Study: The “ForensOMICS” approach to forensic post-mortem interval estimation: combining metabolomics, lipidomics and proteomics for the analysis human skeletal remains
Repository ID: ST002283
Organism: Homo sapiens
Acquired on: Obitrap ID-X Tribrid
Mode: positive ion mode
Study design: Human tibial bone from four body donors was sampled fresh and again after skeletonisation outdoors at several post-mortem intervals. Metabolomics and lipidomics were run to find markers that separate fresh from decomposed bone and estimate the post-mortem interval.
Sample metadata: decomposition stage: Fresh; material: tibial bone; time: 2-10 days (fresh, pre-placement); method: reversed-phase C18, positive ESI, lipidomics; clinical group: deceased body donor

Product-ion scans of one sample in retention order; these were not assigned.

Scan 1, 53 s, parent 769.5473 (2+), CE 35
133.056 9
133.086 78
173.458 100
177.112 58
188.150 7
221.138 15
244.295 8
247.281 7
259.915 8
260.014 7
270.749 9
299.021 8
309.190 11
322.018 8
341.341 17
510.687 8
769.544 9
1048.630 9

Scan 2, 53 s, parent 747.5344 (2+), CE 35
133.086 100
134.089 22
173.457 80
173.466 14
177.112 40
178.115 15
199.126 8
221.139 19
309.191 9
341.341 9
342.345 8
353.217 8
385.369 9
749.538 25
1006.623 8
1214.893 11
1215.881 13
1476.508 9

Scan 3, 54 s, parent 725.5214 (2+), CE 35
133.086 100
173.454 24
173.464 46
175.096 12
177.112 42
199.126 23
221.139 30
229.652 13
341.343 15
533.169 10
725.523 10
916.565 10
960.593 12
1080.788 9
1081.807 11
1124.829 9
1169.860 14
1212.891 12

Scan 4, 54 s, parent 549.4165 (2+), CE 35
133.086 94
134.089 20
173.457 100
177.112 40
199.126 13
215.239 12
234.530 12
239.149 12
262.279 12
331.433 13
378.565 15
437.677 14
461.309 12
545.593 14
637.398 13
786.491 15
796.026 14
1039.052 13

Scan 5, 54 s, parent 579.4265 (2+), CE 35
117.091 10
133.086 100
173.460 83
177.112 42
199.125 10
221.139 23
265.165 11
309.191 9
313.311 19
357.337 16
652.416 10
679.749 8
696.438 9
767.467 8
832.633 11
873.547 10
965.718 9
1008.734 7

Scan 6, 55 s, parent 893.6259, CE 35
133.086 100
220.083 51
231.882 52
238.948 44
425.143 56
534.079 63
598.908 53

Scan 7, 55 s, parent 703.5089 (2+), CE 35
133.086 100
173.454 16
173.463 42
177.112 48
199.126 12
221.139 26
265.165 9
283.175 7
341.342 19
353.219 8
385.370 7
686.513 8
695.494 7
703.514 13
784.492 7
1036.774 9
1124.815 9
1169.854 8

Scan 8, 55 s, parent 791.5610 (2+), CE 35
133.086 100
147.353 11
147.364 11
173.457 22
173.466 8
177.112 47
199.125 10
207.639 10
221.138 20
265.165 10
309.191 11
341.342 14
353.218 10
774.566 10
783.545 10
1256.905 9
1300.933 10
1344.953 10

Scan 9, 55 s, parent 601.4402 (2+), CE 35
117.091 12
133.086 100
134.089 21
173.459 60
177.112 49
178.116 8
199.125 14
221.139 32
243.151 8
283.175 10
313.310 13
314.313 8
358.341 7
472.791 12
593.431 9
740.470 9
741.470 9
965.718 10

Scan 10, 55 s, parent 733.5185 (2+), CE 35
133.086 100
134.089 19
173.454 46
173.463 87
175.096 13
177.112 68
178.116 19
221.139 26
265.166 13
283.176 12
313.310 16
314.314 14
353.221 12
474.681 14
585.849 14
735.025 18
857.530 13
1098.810 14

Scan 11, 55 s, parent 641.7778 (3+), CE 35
152.992 29
158.292 25
173.455 81
173.464 100
175.096 25
177.112 51
221.139 43
241.217 31
373.403 32
458.800 33
526.410 29
624.511 33
637.966 31
763.840 34
1651.131 34
1924.203 43

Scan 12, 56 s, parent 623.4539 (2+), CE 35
117.091 17
133.086 100
173.455 38
173.465 32
175.097 9
177.112 55
199.126 9
221.139 34
283.175 12
313.311 10
357.337 14
623.449 12
723.440 16
740.464 9
828.516 11
964.712 10
1008.740 11
1052.773 9

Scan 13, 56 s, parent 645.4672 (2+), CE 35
133.086 100
134.090 14
155.099 13
173.456 81
173.465 36
177.112 52
178.116 14
221.138 12
243.655 12
247.773 12
306.851 12
313.311 18
365.519 12
759.498 12
965.714 14
1009.748 14
1052.618 12
1053.774 14

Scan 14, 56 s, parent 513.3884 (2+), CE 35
102.068 7
117.091 9
133.086 100
134.089 11
173.456 48
173.465 20
177.112 39
199.126 8
221.138 21
283.175 11
327.202 24
328.205 21
353.218 7
384.238 14
496.394 12
503.307 6
547.332 10
591.358 13

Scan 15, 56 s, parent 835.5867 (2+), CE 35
169.651 13
173.453 25
173.463 100
175.097 20
177.112 97
178.116 15
198.288 13
199.126 23
203.468 12
221.138 62
263.920 11
309.192 21
327.472 13
341.343 26
385.369 18
411.334 15
515.508 14
1081.812 16

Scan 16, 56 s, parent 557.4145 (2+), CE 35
117.091 16
133.086 100
134.089 11
147.338 7
147.358 20
147.367 9
173.461 36
177.112 44
199.125 8
199.627 10
221.139 27
283.176 13
428.764 14
592.364 10
679.409 7
768.468 7
886.285 6
921.695 11

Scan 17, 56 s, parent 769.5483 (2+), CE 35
131.070 8
133.086 100
173.462 26
175.097 9
177.112 55
199.126 12
221.139 26
229.652 8
243.152 8
265.165 7
283.176 11
341.342 15
353.219 7
385.369 12
761.034 9
761.535 13
769.544 13
960.603 7

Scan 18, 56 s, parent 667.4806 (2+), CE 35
131.070 8
133.086 100
161.117 8
173.459 33
177.112 51
199.125 12
221.139 27
283.175 12
309.191 9
313.311 15
353.218 10
357.337 11
658.966 9
659.469 8
667.477 9
828.518 9
872.542 7
1052.768 7

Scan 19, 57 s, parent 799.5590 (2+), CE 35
133.086 100
134.089 11
173.458 92
177.112 46
199.126 11
221.139 34
243.151 9
251.665 10
283.176 11
313.312 13
357.337 15
791.550 14
799.558 22
960.885 8
1004.625 9
1092.668 12
1137.705 9
1361.956 10

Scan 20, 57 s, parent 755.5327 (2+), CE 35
133.086 100
134.090 10
147.334 8
147.353 17
147.364 12
173.457 30
173.465 11
177.112 49
199.125 9
221.138 18
221.641 10
243.151 8
313.310 13
314.314 8
353.218 8
357.336 10
747.518 16
1273.907 9

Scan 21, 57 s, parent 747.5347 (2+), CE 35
133.086 100
134.089 17
173.454 56
173.464 93
177.112 42
199.126 12
221.139 32
222.142 18
252.169 12
341.342 18
342.347 21
374.897 12
389.878 13
506.675 12
731.544 18
749.538 16
812.797 13
1152.181 14

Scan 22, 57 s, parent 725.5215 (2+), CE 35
131.070 10
133.086 100
134.089 21
173.454 30
173.464 46
177.112 67
178.116 15
221.138 31
222.142 10
341.341 11
718.515 14
727.028 12
917.579 9
1006.629 12
1050.656 11
1126.826 11
1170.851 11
1215.876 11

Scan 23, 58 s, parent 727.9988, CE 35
88.863 14
89.060 100
121.031 14
133.087 75
139.108 13
154.011 20
161.194 15
177.112 14
225.186 14
241.220 14
288.064 15
324.778 13
400.885 16
410.914 17
440.231 16
709.054 16

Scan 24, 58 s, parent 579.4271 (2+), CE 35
116.759 6
117.091 11
118.813 6
118.818 5
126.959 6
133.086 100
144.015 6
147.104 6
168.271 7
173.458 72
177.112 59
182.160 6
184.938 8
199.125 11
221.138 27
272.788 8
583.043 8
1109.269 8

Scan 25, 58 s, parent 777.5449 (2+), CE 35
131.070 9
133.086 69
143.849 9
152.454 9
156.499 9
159.923 9
173.462 100
177.112 36
183.426 10
205.473 11
226.196 10
229.652 13
234.735 11
243.152 11
245.524 11
462.854 11
1085.542 12
1208.688 15

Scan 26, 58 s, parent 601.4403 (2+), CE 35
117.091 9
133.086 100
134.089 17
173.457 91
173.466 21
177.112 48
178.115 12
199.125 9
206.699 8
221.138 16
283.175 8
472.789 11
592.367 8
696.438 9
741.469 13
873.547 14
877.667 10
921.696 10

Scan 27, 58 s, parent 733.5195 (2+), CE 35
131.070 9
133.086 100
161.117 7
173.458 31
175.097 8
177.112 43
199.125 11
221.138 19
283.176 9
313.310 16
327.201 7
353.218 8
357.337 11
725.004 7
725.506 7
1096.789 7
1140.821 8
1228.874 9

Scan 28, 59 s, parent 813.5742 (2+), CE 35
172.792 6
173.451 14
173.461 100
177.112 22
178.116 11
191.849 7
218.334 7
220.668 6
222.142 8
283.463 7
309.191 9
397.014 7
403.155 8
435.269 7
806.569 8
815.078 12
1216.854 9
1476.445 9

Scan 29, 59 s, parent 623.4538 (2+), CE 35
117.091 16
133.086 100
134.089 14
173.453 17
173.463 55
175.097 8
177.112 41
199.125 9
221.139 22
221.640 8
243.152 10
265.165 12
353.217 9
357.336 8
358.340 8
921.695 8
1009.745 11
1053.768 11

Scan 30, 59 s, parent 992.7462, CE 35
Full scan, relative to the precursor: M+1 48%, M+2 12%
101.026 14
107.125 14
108.052 18
133.086 100
177.112 27
265.757 26
557.629 27
613.921 23
716.223 26
817.435 26
959.229 27
976.820 29

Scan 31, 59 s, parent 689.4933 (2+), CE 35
133.086 100
134.090 10
147.353 15
147.363 21
155.099 9
173.459 62
177.112 35
178.116 11
221.139 14
283.175 11
313.311 14
314.314 9
357.337 11
673.506 10
681.985 11
691.000 10
1186.854 12
1241.422 10

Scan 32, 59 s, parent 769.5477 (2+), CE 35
133.086 100
173.453 15
173.462 84
177.112 39
216.202 8
221.139 21
227.182 8
229.652 10
231.117 8
331.621 8
337.540 10
341.342 12
432.797 10
506.846 9
547.751 10
553.505 10
719.958 9
769.548 11

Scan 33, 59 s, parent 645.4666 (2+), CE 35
117.091 16
133.086 99
173.458 100
177.112 55
199.125 14
221.139 24
243.151 11
309.191 16
313.311 12
358.339 13
385.194 10
435.664 11
460.285 11
636.950 11
829.530 13
856.373 10
916.571 12
920.681 11

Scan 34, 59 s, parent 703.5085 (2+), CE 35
133.086 100
134.089 11
152.211 9
155.100 10
173.457 89
177.112 38
178.116 10
189.966 8
193.122 8
217.472 8
221.138 15
288.140 9
302.090 9
313.202 9
464.654 11
687.516 16
705.516 17
816.591 11

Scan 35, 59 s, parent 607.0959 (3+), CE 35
155.099 5
173.461 100
177.112 43
214.647 6
221.138 23
224.032 6
226.676 5
243.152 10
289.871 6
309.191 8
334.555 6
368.647 6
591.370 6
865.158 7
1168.844 14
1169.855 12
1476.392 7
1496.788 7

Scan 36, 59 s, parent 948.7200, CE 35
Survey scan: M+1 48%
104.006 14
120.084 15
123.920 15
133.086 100
140.950 16
144.068 18
177.112 34
205.851 26
242.304 22
251.983 21
273.899 23
292.074 23
464.275 26
708.362 27

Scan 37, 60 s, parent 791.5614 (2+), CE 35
133.086 100
161.117 7
173.460 47
175.096 7
177.112 47
199.125 9
221.138 21
283.175 9
341.342 12
385.368 12
397.245 6
783.546 12
960.596 11
1093.673 7
1125.822 8
1136.706 7
1212.879 7
1389.989 6

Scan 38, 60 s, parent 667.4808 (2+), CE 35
133.086 100
173.461 50
177.112 51
199.126 10
221.139 33
229.652 7
243.152 9
251.665 6
283.175 8
313.309 8
357.337 11
659.469 7
679.412 6
784.491 8
828.518 8
872.540 8
1053.775 6
1097.789 6

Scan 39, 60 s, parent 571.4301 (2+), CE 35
131.071 8
133.086 100
134.089 8
173.458 58
177.112 53
199.125 9
221.139 31
243.152 10
341.342 13
371.229 10
372.232 11
428.262 10
554.435 19
679.411 11
696.435 8
740.463 10
784.488 8
948.718 8

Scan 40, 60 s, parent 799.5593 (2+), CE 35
133.086 100
173.455 43
173.465 37
177.112 45
199.126 12
221.139 17
265.164 10
283.175 12
309.192 15
313.311 20
341.778 8
357.337 17
791.545 13
799.557 14
1004.620 7
1048.650 7
1092.662 9
1229.872 9

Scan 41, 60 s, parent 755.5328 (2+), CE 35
133.086 100
134.089 16
147.353 17
147.363 20
173.457 41
175.097 13
177.112 60
221.139 23
221.641 13
265.165 10
313.311 17
314.314 11
357.338 14
747.523 14
748.024 10
1181.725 10
1185.839 12
1229.881 18

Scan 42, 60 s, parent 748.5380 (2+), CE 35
133.086 23
137.348 8
173.457 100
173.466 17
177.112 13
184.848 10
210.950 8
217.578 8
227.925 9
256.311 10
277.084 9
326.055 9
442.560 9
750.539 41
1041.740 11
1173.813 12
1217.814 12
1262.861 11

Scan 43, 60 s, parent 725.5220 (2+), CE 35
133.086 100
173.458 98
177.112 50
183.524 9
199.126 17
221.139 29
243.152 18
309.188 9
314.181 9
322.458 9
341.343 14
365.024 10
385.369 12
725.519 11
755.216 11
960.589 11
1168.865 10
1300.931 10

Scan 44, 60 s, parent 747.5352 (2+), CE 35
131.070 8
133.086 100
134.089 11
173.457 50
173.466 12
177.112 50
178.115 10
199.125 16
221.139 30
342.346 8
740.026 21
749.038 13
749.535 21
856.519 8
917.563 9
1051.657 8
1081.790 8
1302.938 12

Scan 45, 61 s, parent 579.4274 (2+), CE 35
117.091 13
133.086 100
134.089 8
155.099 10
173.462 40
177.112 55
199.125 18
221.139 34
283.176 10
313.311 11
353.217 9
357.337 12
635.386 11
679.412 12
696.437 11
723.442 11
740.467 12
767.467 10

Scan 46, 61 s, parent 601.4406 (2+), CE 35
117.091 14
127.004 8
131.070 11
133.086 100
134.089 13
172.173 9
173.459 91
177.112 59
221.139 27
221.640 10
243.654 13
299.022 10
314.314 11
320.758 10
360.448 9
921.696 15
965.721 14
1009.753 10

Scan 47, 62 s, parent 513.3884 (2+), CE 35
133.086 100
134.089 12
173.454 18
173.464 23
177.112 55
199.126 18
221.139 20
283.177 13
318.793 24
327.202 27
328.206 21
363.791 19
384.237 13
408.789 45
426.799 32
496.394 19
503.309 11
547.333 13

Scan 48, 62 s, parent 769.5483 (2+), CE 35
133.086 98
173.462 100
175.097 13
177.112 53
199.126 31
207.639 12
221.139 25
283.176 14
341.342 15
385.367 13
459.334 12
523.895 11
769.549 24
803.513 12
960.582 13
1004.618 12
1136.707 12
1301.928 14

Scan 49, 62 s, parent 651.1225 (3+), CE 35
161.450 19
173.455 100
173.464 96
177.112 93
199.126 23
207.640 19
221.139 44
229.652 23
243.151 21
259.169 38
309.192 21
341.344 19
388.423 20
546.612 21
641.750 21
854.731 22
1256.904 94
1257.907 34

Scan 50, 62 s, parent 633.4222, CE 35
266.720 24
313.375 24
320.164 27
326.864 28
358.663 26
553.900 28
633.414 100

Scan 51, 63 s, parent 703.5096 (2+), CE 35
131.070 8
133.086 100
155.099 8
173.454 14
173.463 32
177.112 54
199.125 17
221.138 25
265.165 13
283.176 7
309.191 8
341.342 17
385.369 11
686.513 10
696.438 8
828.519 8
1124.824 8
1169.859 8

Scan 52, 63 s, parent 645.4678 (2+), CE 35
117.091 16
133.086 100
155.099 10
173.459 70
175.097 9
177.112 49
199.126 11
221.139 26
229.652 9
243.152 8
283.175 9
309.192 8
313.310 16
327.202 8
357.337 8
397.245 11
460.285 13
964.709 8

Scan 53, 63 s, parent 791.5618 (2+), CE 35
133.086 100
173.460 54
177.112 41
199.126 12
221.139 33
243.152 12
265.165 8
309.191 8
341.342 11
353.219 8
385.369 8
397.243 8
774.567 8
783.546 7
791.572 24
960.596 7
1180.718 7
1301.926 10

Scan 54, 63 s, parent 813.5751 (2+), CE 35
173.460 100
175.097 17
177.112 97
199.126 17
221.138 61
283.175 16
309.192 12
327.202 19
341.342 24
385.369 12
397.245 14
813.573 33
916.578 13
1212.874 15
1256.900 12
1344.958 13
1345.955 17
1389.982 19

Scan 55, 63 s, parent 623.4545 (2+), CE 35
117.091 15
133.086 100
147.353 16
147.364 15
173.459 40
175.097 11
177.112 59
199.125 17
221.139 24
243.151 15
265.166 10
309.190 10
313.311 15
357.337 9
397.245 13
494.301 10
872.544 10
1008.743 10

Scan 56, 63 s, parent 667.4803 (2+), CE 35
133.086 100
155.099 13
173.456 89
173.465 49
177.113 35
221.139 11
349.009 12
368.611 12
385.083 11
394.247 12
422.097 11
453.048 11
540.694 11
732.153 11
829.520 13
1029.068 12
1242.469 12
1246.877 12

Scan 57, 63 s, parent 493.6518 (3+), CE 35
133.086 100
147.332 18
147.352 49
147.362 48
147.373 18
147.392 18
147.400 21
155.099 21
173.457 95
173.466 28
177.112 64
182.427 17
199.126 29
221.138 24
283.077 18
407.783 18
716.972 18
729.589 18

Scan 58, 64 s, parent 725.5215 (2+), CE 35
131.070 8
133.086 100
173.458 49
175.097 9
177.112 43
199.125 12
221.139 29
309.192 13
341.342 18
353.217 12
385.369 14
397.245 10
717.007 9
725.521 16
916.570 10
1124.824 11
1125.823 9
1213.880 10

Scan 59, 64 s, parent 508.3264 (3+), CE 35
133.086 100
133.995 8
137.442 8
160.507 9
165.145 10
173.151 9
173.459 98
177.113 41
179.517 10
184.422 9
203.765 12
221.139 26
242.314 10
284.621 10
458.495 13
491.432 85
696.438 13
1491.587 12

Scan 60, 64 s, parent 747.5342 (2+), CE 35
133.086 61
173.459 100
177.112 31
181.143 7
221.139 15
240.938 7
254.554 8
341.345 10
353.217 10
365.410 8
374.503 9
385.368 12
635.639 7
730.538 8
739.023 14
747.540 15
808.239 11
960.837 10
